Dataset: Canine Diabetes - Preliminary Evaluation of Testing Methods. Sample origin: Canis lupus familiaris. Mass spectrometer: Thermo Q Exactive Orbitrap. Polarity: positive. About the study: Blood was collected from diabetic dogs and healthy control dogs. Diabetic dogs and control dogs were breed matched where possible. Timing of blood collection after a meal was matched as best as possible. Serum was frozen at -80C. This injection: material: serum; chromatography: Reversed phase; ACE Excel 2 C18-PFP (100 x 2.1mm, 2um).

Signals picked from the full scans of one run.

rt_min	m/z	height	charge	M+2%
0.06	128.056	2.5e6	-	-
0.06	127.072	1.8e6	-	-
0.06	113.045	1.7e6	-	-
0.06	172.956	1.5e7	-	-
0.06	434.229	8.9e6	1	5
0.06	90.008	2.5e6	-	-
0.06	123.079	2.3e6	-	-
0.06	144.982	2.1e6	1	44
0.06	124.087	6.1e6	-	-
0.06	83.060	5.6e6	1	-
0.06	85.076	3.9e6	-	-
0.06	132.531	2.7e6	-	-
0.06	101.071	2.7e6	-	-
0.07	110.020	3.6e8	-	-
0.07	111.020	1.0e8	-	-
0.07	109.522	4.2e7	-	-
0.07	112.018	4.0e7	-	-
0.07	109.023	2.4e7	-	-
0.07	98.014	1.5e7	-	-
0.07	99.512	1.1e7	-	-
0.07	90.507	9.7e6	-	-
0.07	89.008	8.9e6	-	-
0.07	131.533	7.7e6	-	-
0.07	111.522	7.5e6	-	-
0.07	181.988	5.8e6	-	-
0.07	113.016	5.5e6	-	-
0.07	122.547	5.5e6	-	-
0.07	88.509	4.4e6	-	-
0.07	91.504	3.9e6	-	-
0.07	100.510	3.9e6	-	-
0.07	112.519	3.3e6	-	-
0.07	186.980	3.2e6	1	16
0.07	111.519	2.7e6	-	-
0.07	114.016	1.5e6	-	-
0.07	140.961	1.4e6	-	-
0.07	98.512	1.5e8	-	-
0.07	89.507	8.2e7	-	-
0.07	102.034	6.0e7	-	-
0.07	182.985	6.0e7	1	13
0.07	110.521	3.6e7	-	-
0.07	141.958	1.4e7	1	5
0.07	99.014	9.6e6	-	-
0.07	97.514	9.5e6	-	-
0.07	154.990	8.8e6	1	5
0.07	167.012	6.8e6	-	-
0.07	102.535	5.3e6	-	-
0.07	77.999	5.3e6	-	-
0.07	113.963	4.9e6	-	-
0.07	180.989	3.7e6	-	-
0.07	224.011	2.2e6	-	-
0.07	138.995	1.7e6	-	-
0.07	117.028	1.6e6	-	-
0.07	104.030	1.5e6	-	-
0.07	143.039	1.5e6	1	-
0.07	328.914	1.4e6	-	-
0.07	118.086	1.4e6	-	-
0.08	171.993	3.0e6	1	3
0.08	199.987	1.6e6	-	-
0.08	158.961	2.9e6	1	-
0.13	115.075	6.1e6	1	-
0.13	101.060	4.6e6	-	-
0.14	129.091	3.5e6	-	-
0.15	87.044	1.6e6	-	-
0.17	143.106	2.0e6	-	-
0.17	74.060	1.5e6	-	-
0.25	119.081	1.4e6	-	-
0.56	159.969	4.6e6	1	-
0.57	141.958	6.8e6	1	-
0.59	158.003	1.5e6	1	-
0.60	146.165	1.4e6	1	-
0.60	151.035	2.2e6	1	14
0.60	81.521	2.0e6	-	-
0.60	128.019	5.0e6	1	15
0.60	91.027	1.6e6	-	-
0.61	90.526	2.3e7	-	-
0.61	125.986	1.0e7	1	2
0.61	99.531	9.9e6	-	-
0.61	79.018	6.5e6	-	-
0.61	143.997	6.4e6	1	1
0.61	82.537	2.2e6	-	-
0.61	110.009	1.9e6	1	14
0.61	88.023	4.7e6	-	-
0.61	102.970	2.6e6	-	-
0.61	70.013	2.3e6	-	-
0.61	84.960	2.0e6	-	-
0.62	147.112	3.7e6	1	-
0.62	140.068	3.0e6	1	-
0.63	152.947	2.0e6	-	-
0.63	220.934	2.6e6	1	2
0.63	288.921	2.2e6	1	4
0.66	634.874	6.1e6	1	3
0.66	702.862	5.9e6	1	4
0.66	770.849	4.1e6	1	4
0.66	838.837	3.3e6	1	6
0.66	906.824	2.0e6	1	5
0.66	668.868	1.7e6	1	-
0.66	600.881	1.5e6	1	-
0.66	974.812	1.4e6	1	5
0.66	226.951	1.5e8	1	1
0.66	90.977	8.3e7	1	1
0.66	158.964	7.0e7	-	-
0.66	362.925	2.5e7	1	2
0.66	294.938	2.2e7	1	2
0.66	430.912	1.8e7	1	3
0.66	498.900	9.1e6	1	3
0.66	82.026	8.7e6	-	-
0.66	242.925	8.4e6	1	6
0.66	566.887	7.6e6	1	3
0.66	106.950	1.9e6	-	-
0.66	378.899	1.8e6	1	10
0.66	174.938	1.8e6	-	-
0.66	310.912	1.6e6	1	8
0.67	488.871	3.3e6	1	32
0.67	556.858	2.6e6	1	31
0.67	624.846	2.1e6	-	-
0.67	692.833	1.7e6	-	-
0.67	352.896	9.1e6	1	30
0.67	284.909	7.7e6	1	31
0.67	420.884	5.9e6	1	32
0.67	478.842	2.1e6	1	72
0.67	546.829	1.8e6	-	-
0.67	216.922	6.3e7	1	32
0.67	342.868	5.7e6	1	66
0.67	410.855	4.2e6	1	64
0.67	191.076	3.5e6	1	-
0.67	470.811	1.9e6	-	-
0.67	274.880	7.4e6	1	64
0.67	400.826	3.4e6	1	90
0.67	468.814	1.7e6	-	-
0.68	148.935	9.0e6	1	34
0.68	82.945	1.4e7	-	-
0.68	264.852	8.7e6	1	90
0.68	332.839	4.2e6	1	97
0.68	392.794	3.6e6	1	48
0.68	322.810	3.0e6	-	-
0.68	390.797	2.9e6	1	-
0.68	382.766	2.3e6	-	-
0.68	326.804	1.8e6	-	-
0.68	384.763	1.4e6	-	-
0.69	80.948	4.1e7	-	-
0.69	206.893	2.2e7	1	64
0.69	324.807	3.6e6	-	-
0.69	268.846	2.6e6	-	-
0.69	210.887	2.3e6	-	-
0.69	450.753	2.0e6	-	-
0.69	460.782	1.9e6	-	-
0.69	458.785	1.5e6	-	-
0.69	380.768	1.4e6	-	-
0.69	200.040	8.4e6	1	-
0.69	96.922	5.9e6	-	-
0.69	232.896	5.4e6	1	40
0.69	222.867	3.6e6	-	-
0.69	224.864	2.5e6	-	-
0.69	98.919	2.1e6	-	-
0.69	216.014	2.0e6	-	-
0.69	219.082	2.5e7	1	-
0.69	235.056	4.5e6	1	8
0.69	120.003	3.2e6	-	-
0.69	287.069	1.8e6	-	-
0.69	112.896	1.4e6	-	-
0.70	197.101	2.4e7	1	-
0.70	213.074	3.4e6	-	-
0.70	134.019	2.1e6	-	-
0.70	219.026	1.7e7	1	7
0.70	138.906	1.4e7	-	-
0.70	256.820	1.1e7	-	-
0.70	140.903	1.0e7	-	-
0.70	254.823	9.3e6	-	-
0.70	196.865	8.5e6	-	-
0.70	198.862	7.9e6	-	-
0.70	258.817	5.3e6	-	-
0.70	314.778	4.2e6	-	-
0.70	372.737	3.3e6	-	-
0.70	316.775	2.8e6	-	-
0.70	312.781	2.6e6	-	-
0.70	374.734	2.5e6	-	-
0.70	200.859	2.4e6	-	-
0.70	430.695	2.3e6	-	-
0.70	128.032	2.3e6	-	-
0.70	432.692	2.2e6	-	-
0.70	150.013	2.0e6	-	-
0.70	272.794	1.9e6	-	-
0.70	142.900	1.6e6	-	-
0.70	370.740	1.6e6	-	-
0.70	490.651	1.4e6	-	-
0.70	76.039	1.4e6	-	-
0.70	270.797	1.4e6	-	-
0.71	175.119	1.1e8	1	1
0.71	156.076	6.6e7	1	-
0.71	178.058	1.3e7	1	-
0.71	187.119	5.1e6	-	-
0.71	155.042	3.9e6	-	-
0.71	110.071	3.8e6	-	-
0.71	106.050	3.7e6	-	-
0.71	161.128	2.7e6	-	-
0.71	133.061	2.7e6	-	-
0.71	194.032	1.7e6	-	-
0.71	189.159	2.9e7	1	1
0.71	318.969	4.3e6	1	65
0.71	148.004	3.4e6	-	-
0.71	248.998	2.8e6	-	-
0.71	306.957	1.6e6	-	-
0.71	378.924	1.5e6	-	-
0.71	376.927	1.5e6	-	-
0.71	203.052	2.4e8	1	1
0.71	191.040	1.8e7	1	-
0.71	261.010	6.5e6	1	30
0.71	142.047	3.3e6	1	-
0.71	164.029	2.8e6	-	-
0.71	208.048	1.6e6	1	-
0.72	383.115	6.6e6	1	4
0.72	126.022	5.7e6	-	-
0.72	192.074	2.6e7	1	-
0.73	147.076	2.9e8	1	1
0.73	169.058	1.9e8	1	1
0.73	130.050	6.3e7	1	1
0.73	90.055	2.5e7	1	1
0.73	249.095	1.0e7	1	-
0.73	185.032	9.7e6	-	-
0.73	151.047	9.6e6	1	-
0.73	152.031	8.7e6	1	-
0.73	127.039	4.7e6	1	-
0.73	114.060	2.9e6	-	-
0.73	270.117	2.7e6	1	-
0.73	148.073	1.9e6	-	-
0.73	84.044	1.9e6	1	-
0.73	180.086	1.4e6	-	-
0.73	101.071	1.4e6	1	-
0.73	170.092	1.4e8	1	-
0.73	120.065	4.6e7	1	-
0.73	198.097	4.7e6	1	-
0.73	102.055	3.1e6	-	-
0.73	124.087	2.6e6	1	-
0.73	74.060	1.6e6	-	-
0.73	227.113	2.1e7	1	1
0.73	85.028	4.4e6	1	-
0.73	325.112	3.9e6	1	4
0.73	315.126	2.9e6	1	-
0.73	97.028	2.8e6	1	-
0.73	83.060	2.1e6	1	-
0.74	145.049	5.9e6	1	-
0.74	163.060	1.9e6	1	-
0.74	157.170	1.6e6	-	-
0.74	132.065	9.8e6	1	-
0.74	391.101	3.3e6	1	3
0.74	241.102	2.7e6	1	-
0.75	280.091	9.8e6	1	2
0.75	223.092	3.0e6	1	-
0.75	258.109	9.1e6	1	1
0.75	218.149	2.4e6	1	-
0.75	241.129	1.5e7	1	1
0.75	148.042	1.2e7	1	4
0.75	198.123	6.8e6	1	-
0.75	245.074	1.7e6	-	-
0.76	121.072	8.2e7	1	-
0.76	189.134	4.6e6	1	-
0.76	122.069	1.4e6	1	-
0.76	188.035	2.6e7	1	4
0.76	120.077	6.9e6	-	-
0.76	150.112	4.5e6	1	-
0.76	204.009	1.7e6	1	8
0.76	198.085	1.5e7	1	1
0.76	148.060	6.8e6	1	1
0.76	188.139	3.9e6	1	7
0.76	191.138	2.9e6	1	-
0.76	120.102	1.7e6	-	-
0.77	140.068	1.1e7	1	-
0.77	235.140	1.5e6	-	-
0.77	308.217	1.4e6	1	-
0.78	166.053	5.9e7	1	4
0.78	257.146	1.3e7	1	1
0.78	159.076	9.5e6	1	1
0.78	164.091	1.9e6	-	-
0.78	119.034	1.6e6	1	-
0.78	93.055	1.5e6	1	4
0.78	176.103	4.8e7	1	-
0.80	100.050	2.6e6	-	-
0.80	181.032	7.6e6	-	-
0.80	118.086	8.8e8	1	-
0.80	134.081	3.1e6	1	-
0.80	119.083	2.9e6	-	-
0.81	235.164	5.1e7	1	1
0.81	159.051	3.0e7	1	-
0.81	116.046	5.1e6	1	-
0.81	140.068	8.1e6	1	-
0.82	104.071	4.0e7	1	-
0.82	104.107	5.9e7	1	-
0.82	221.185	4.5e7	1	1
0.82	187.057	1.8e7	1	1
0.82	263.070	2.0e6	2	-
0.82	129.054	1.3e7	1	-
0.82	165.075	3.2e6	-	-
0.83	266.082	3.8e6	2	-
0.83	184.049	2.8e6	2	-
0.83	99.044	2.1e6	-	-
0.83	249.027	1.4e6	1	-
0.83	143.041	2.9e6	-	-
0.83	111.055	1.4e6	-	-
0.83	182.048	7.4e7	1	3
0.83	131.533	4.3e6	-	-
0.83	204.029	4.1e6	1	7
0.84	140.538	1.9e6	-	-
0.84	191.150	3.3e6	1	-
0.84	130.061	5.3e6	1	-
0.85	116.070	9.3e8	1	-
0.85	70.065	1.3e7	1	-
0.85	117.068	3.2e6	-	-
0.85	138.052	1.0e7	1	-
0.85	231.133	2.9e6	1	-
0.86	171.051	4.8e6	1	-
0.86	246.144	2.6e6	1	-
0.87	129.066	9.9e7	1	1
0.88	148.096	8.6e6	1	-
0.88	137.071	5.9e6	1	5
0.88	193.154	1.6e6	1	-
0.89	188.102	2.2e6	1	-
0.89	151.144	1.4e7	1	-
0.89	135.095	1.3e7	1	-
0.89	132.076	6.6e7	1	-
0.89	76.076	1.0e7	1	-
0.89	162.076	1.8e6	1	-
0.89	119.016	1.5e6	1	4
0.90	276.118	3.6e6	1	2
0.91	189.134	5.7e6	-	-
0.91	179.004	1.7e6	1	-
0.91	227.124	4.3e7	1	1
0.91	136.048	6.9e6	1	-
0.91	249.106	3.9e6	1	-
0.91	114.066	6.1e8	1	-
0.91	115.063	7.6e6	1	-
0.92	190.118	8.2e6	1	-
0.92	138.055	3.0e6	1	-
0.92	189.061	1.5e6	-	-
0.93	162.112	3.1e8	1	1
0.93	323.217	2.6e6	1	-
0.93	184.094	1.5e6	1	7
0.94	143.997	2.7e6	1	-
0.96	175.107	3.3e7	1	1
0.97	132.102	2.5e6	1	-
0.98	143.081	3.0e6	1	-
0.99	148.097	2.8e6	1	-
0.99	131.081	2.4e6	1	-
0.99	203.150	1.5e7	1	1
1.00	120.065	1.1e7	1	1
1.01	144.102	2.8e7	1	-
1.04	125.071	1.9e6	1	-
1.04	143.081	2.8e6	1	-
1.04	128.070	1.8e6	1	-
1.07	141.066	9.1e6	1	-
1.07	198.087	1.5e6	1	-
1.08	175.071	1.7e6	1	-
1.08	181.052	2.5e6	1	5
1.09	203.034	2.3e6	1	6
1.09	298.131	1.4e6	1	-
1.10	119.083	2.5e6	-	-
1.11	118.086	7.7e8	1	-
1.11	72.081	5.1e7	1	-
1.11	140.068	7.2e6	1	-
1.13	217.118	4.0e6	1	-
1.14	132.065	1.3e7	1	1
1.14	160.096	3.4e6	1	-
1.14	141.958	5.5e6	1	-
1.14	171.076	5.0e6	1	1
1.16	104.071	5.1e6	1	-
1.16	126.052	2.3e6	1	-
1.18	146.081	1.5e6	1	-
1.18	148.097	4.1e7	1	1
1.18	130.086	1.2e7	1	-
1.18	174.991	3.8e6	-	-
1.18	119.018	3.6e6	1	3
1.18	130.526	2.4e6	-	-
1.18	118.050	2.1e6	1	-
1.19	128.023	1.5e6	1	-
1.19	103.520	3.7e6	-	-
1.19	193.002	1.5e6	-	-
1.20	106.023	2.0e6	-	-
1.20	155.042	1.5e6	-	-
1.20	115.028	7.6e6	1	-
1.20	133.061	5.4e6	1	1
1.20	115.050	1.9e6	-	-
1.20	135.003	1.5e6	1	-
1.21	280.138	3.3e6	1	2
1.22	146.117	5.1e7	1	-
1.22	141.066	2.0e6	1	-
1.23	144.102	1.4e6	1	-
1.23	157.097	1.3e7	1	1
1.24	180.068	5.2e6	1	4
1.24	189.123	2.9e6	1	-
1.27	189.087	5.1e6	1	1
1.29	115.050	2.1e6	-	-
1.29	102.055	5.9e6	1	-
1.29	102.034	1.4e6	-	-
1.30	180.068	4.9e6	1	4
1.31	116.070	3.5e6	1	-
1.38	148.043	2.0e6	1	-
1.38	150.058	7.0e7	1	5
1.38	133.032	6.8e6	1	4
1.38	166.053	2.4e6	1	5
1.38	104.053	2.3e6	1	5
1.39	267.058	1.4e6	1	-
